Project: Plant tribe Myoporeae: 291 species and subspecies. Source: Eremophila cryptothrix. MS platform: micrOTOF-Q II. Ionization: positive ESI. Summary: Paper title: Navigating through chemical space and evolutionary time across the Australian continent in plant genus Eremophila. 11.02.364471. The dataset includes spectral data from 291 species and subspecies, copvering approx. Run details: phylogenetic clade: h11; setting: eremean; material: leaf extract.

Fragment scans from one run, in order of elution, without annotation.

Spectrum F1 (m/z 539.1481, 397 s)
strong (>30%): 163.039 177.056 179.068 181.050 197.079
medium (5-30%): 149.059 151.077 161.058 164.044 178.056 180.073 195.068 357.093 358.095 359.110
weak (<5%): 145.037 182.049

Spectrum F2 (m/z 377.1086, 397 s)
strong (>30%): 163.038
medium (5-30%): 121.065 149.059 159.043 164.044 175.037 177.054 178.060 179.069 181.048
weak (<5%): 81.070 150.064 151.071 178.085 195.065

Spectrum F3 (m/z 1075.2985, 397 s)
strong (>30%): 163.039 357.095 375.104
medium (5-30%): 177.056 181.047 195.065 358.101 359.110 376.113 377.119 537.153
weak (<5%): 197.082

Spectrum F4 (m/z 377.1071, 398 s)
strong (>30%): 163.039
medium (5-30%): 81.068 121.063 149.060 159.045 164.041 177.055 178.055 179.070 181.049
weak (<5%): 195.066 196.068

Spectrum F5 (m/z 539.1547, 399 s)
strong (>30%): 163.038 179.071 181.049 197.079
medium (5-30%): 151.073 161.058 164.041 177.055 180.075 182.051 198.079 357.094
weak (<5%): 109.063 149.053 163.129 195.063

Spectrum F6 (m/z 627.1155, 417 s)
strong (>30%): 163.040
medium (5-30%): 164.041 303.055 304.046 307.079 325.100
weak (<5%): 182.044 326.091 465.146

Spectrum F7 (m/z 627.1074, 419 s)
strong (>30%): 163.038
medium (5-30%): 164.041 303.043 307.081 325.098

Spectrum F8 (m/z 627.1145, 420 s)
strong (>30%): 163.038
medium (5-30%): 164.043 303.049 304.052 325.088
weak (<5%): 145.037 181.046

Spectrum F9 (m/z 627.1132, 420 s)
strong (>30%): 163.037 303.050
medium (5-30%): 164.039 177.054 304.057 307.086 325.093

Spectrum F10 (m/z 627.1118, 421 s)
strong (>30%): 163.039
medium (5-30%): 164.040 181.048 303.047 325.095
weak (<5%): 307.075

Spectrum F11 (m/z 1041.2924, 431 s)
strong (>30%): 147.045 341.102 359.112
medium (5-30%): 165.055 177.054 195.064 342.106 360.119 521.167
weak (<5%): 148.049

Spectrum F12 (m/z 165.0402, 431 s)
strong (>30%): 91.054 119.049
medium (5-30%): 65.041 77.040 92.058 95.051 121.065 147.045
weak (<5%): 93.065

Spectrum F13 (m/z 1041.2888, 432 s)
strong (>30%): 147.044 341.102 359.112
medium (5-30%): 165.056 177.053 195.066 342.102 360.117
weak (<5%): 148.045 521.161

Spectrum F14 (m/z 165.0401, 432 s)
strong (>30%): 91.054 119.049
medium (5-30%): 65.038 92.059 95.054 120.050 121.065 147.045
weak (<5%): 107.076 148.046

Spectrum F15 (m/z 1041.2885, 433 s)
strong (>30%): 147.044 341.101 359.112
medium (5-30%): 165.054 177.054 195.066 342.103 360.113 521.171

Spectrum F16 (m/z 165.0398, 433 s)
strong (>30%): 91.054 119.049
medium (5-30%): 65.038 92.057 95.047 120.052 121.060 123.041 147.045

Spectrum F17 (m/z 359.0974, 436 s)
strong (>30%): 147.043 177.055
medium (5-30%): 119.049 121.064 148.048 149.060 159.043 165.054 195.064
weak (<5%): 178.058

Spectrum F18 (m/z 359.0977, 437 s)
strong (>30%): 147.044 149.059 177.054
medium (5-30%): 121.064 148.045 159.043 165.053 195.070

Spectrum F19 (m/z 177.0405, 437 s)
strong (>30%): 77.039 79.056 91.053 93.070 103.055 105.070 121.064 131.050 159.040
medium (5-30%): 71.013 78.044 81.031 92.056 94.077 95.048 102.045 104.058 115.050 120.093 131.092 132.055 133.066 149.062 162.031 163.061
weak (<5%): 89.041 132.105 134.041

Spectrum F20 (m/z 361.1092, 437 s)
strong (>30%): 147.044 149.058
medium (5-30%): 119.047 121.064 148.046 150.058 159.043 165.055 177.054 178.056

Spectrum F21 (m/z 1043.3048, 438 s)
strong (>30%): 147.044 341.104 342.105 359.110
medium (5-30%): 148.045 165.055 177.055 195.065 343.108 360.117 361.121 521.162
weak (<5%): 197.077 523.180

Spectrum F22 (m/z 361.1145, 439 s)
strong (>30%): 147.043 149.059 177.056
medium (5-30%): 105.067 121.068 148.045 150.063 159.041 165.054 166.058 178.055
weak (<5%): 91.056 93.068 119.047 122.073 151.072 161.064

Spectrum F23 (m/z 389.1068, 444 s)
strong (>30%): 177.055
medium (5-30%): 121.063 145.027 149.061 175.036 178.057 195.069

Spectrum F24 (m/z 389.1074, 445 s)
strong (>30%): 177.054
medium (5-30%): 121.066 145.028 149.057 178.060 195.066

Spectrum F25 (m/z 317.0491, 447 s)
strong (>30%): 302.042
medium (5-30%): 81.072 93.071 107.083 109.064 109.098 117.071 119.085 123.117 133.102 135.036 143.088 145.101 147.117 157.103 159.116 168.004 168.075 169.105 171.119 197.138 211.158 254.190 255.197 287.054 301.216 303.049
weak (<5%): 122.114 129.964 135.117 149.137 155.005 173.131 185.131 253.190 257.041

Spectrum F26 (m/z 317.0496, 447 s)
strong (>30%): 302.039
medium (5-30%): 81.070 93.068 95.084 107.085 119.084 121.101 168.003 287.048 301.210 303.044
weak (<5%): 79.052 133.105 135.043 145.099 159.113 175.145 285.042 299.206

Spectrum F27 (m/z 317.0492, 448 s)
strong (>30%): 302.042
medium (5-30%): 121.104 168.003 303.046
weak (<5%): 95.084 107.085 147.116 271.205 301.214

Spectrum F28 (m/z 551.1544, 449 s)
strong (>30%): 177.054 195.065
medium (5-30%): 178.058 179.069 197.079 371.113
weak (<5%): 149.061 339.105

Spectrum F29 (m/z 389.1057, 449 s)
strong (>30%): 177.055
medium (5-30%): 145.027 149.061 178.057 195.070
weak (<5%): 121.066

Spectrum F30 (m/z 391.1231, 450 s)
strong (>30%): 177.054
medium (5-30%): 121.065 145.028 149.059 178.058 179.066 195.064

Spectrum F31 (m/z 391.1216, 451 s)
strong (>30%): 177.054
medium (5-30%): 145.030 149.059 178.055 195.065
weak (<5%): 179.066

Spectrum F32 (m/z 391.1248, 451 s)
strong (>30%): 177.056
medium (5-30%): 121.076 145.031 149.058 178.057 179.078 195.063 196.064
weak (<5%): 138.078

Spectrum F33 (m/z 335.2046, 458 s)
strong (>30%): 81.070 93.071 95.086 107.086 109.099 121.098 133.101 135.114 145.102 147.115 159.118 161.131 253.194 271.200 301.218
medium (5-30%): 91.056 105.070 119.085 123.081 123.115 137.097 149.098 149.131 157.099 161.096 173.135 177.127 183.116 185.132 187.148 197.129 199.147 255.209 283.199 289.216 299.202

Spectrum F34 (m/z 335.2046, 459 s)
strong (>30%): 93.069 107.085 121.099 145.100 271.201 301.218
medium (5-30%): 81.069 91.052 95.087 105.072 109.099 119.085 123.079 123.121 131.083 133.099 135.116 147.118 149.130 151.108 157.097 159.118 161.131 173.129 175.151 183.116 185.130 187.147 197.126 243.167 243.205 253.196 281.187 289.215 299.195 317.208

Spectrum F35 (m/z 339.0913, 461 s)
strong (>30%): 177.055
medium (5-30%): 81.031 81.069 85.025 93.072 95.084 109.103 117.030 119.080 121.101 131.083 135.114 145.030 146.033 147.040 149.055 178.061 183.113 293.068 301.237
weak (<5%): 97.027 127.035 145.102 147.117 161.130 171.115 189.122 197.141 199.143 203.211 209.121 255.208 279.060 284.199

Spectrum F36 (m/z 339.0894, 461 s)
strong (>30%): 145.026 177.053
medium (5-30%): 81.071 85.026 107.083 117.041 133.099 135.120 147.044 159.116 178.055 275.207
weak (<5%): 99.041 109.097 119.083 301.212

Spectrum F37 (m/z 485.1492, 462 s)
strong (>30%): 85.029 177.055
medium (5-30%): 71.049 97.028 117.039 129.055 145.023 147.066 178.059 205.039 259.112 339.103

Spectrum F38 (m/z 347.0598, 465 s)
strong (>30%): 258.053 286.048 314.038 332.055 333.058
medium (5-30%): 83.054 95.085 145.121 258.164 270.141 285.213 285.840 287.047 317.026

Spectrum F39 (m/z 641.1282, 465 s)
strong (>30%): 177.054
medium (5-30%): 145.043 178.058 303.049 304.091 321.105 339.106
weak (<5%): 391.750

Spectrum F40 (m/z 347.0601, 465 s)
strong (>30%): 286.047 314.043 332.050
medium (5-30%): 258.053 287.054 315.044 316.090 331.047 333.056
weak (<5%): 186.095 286.161
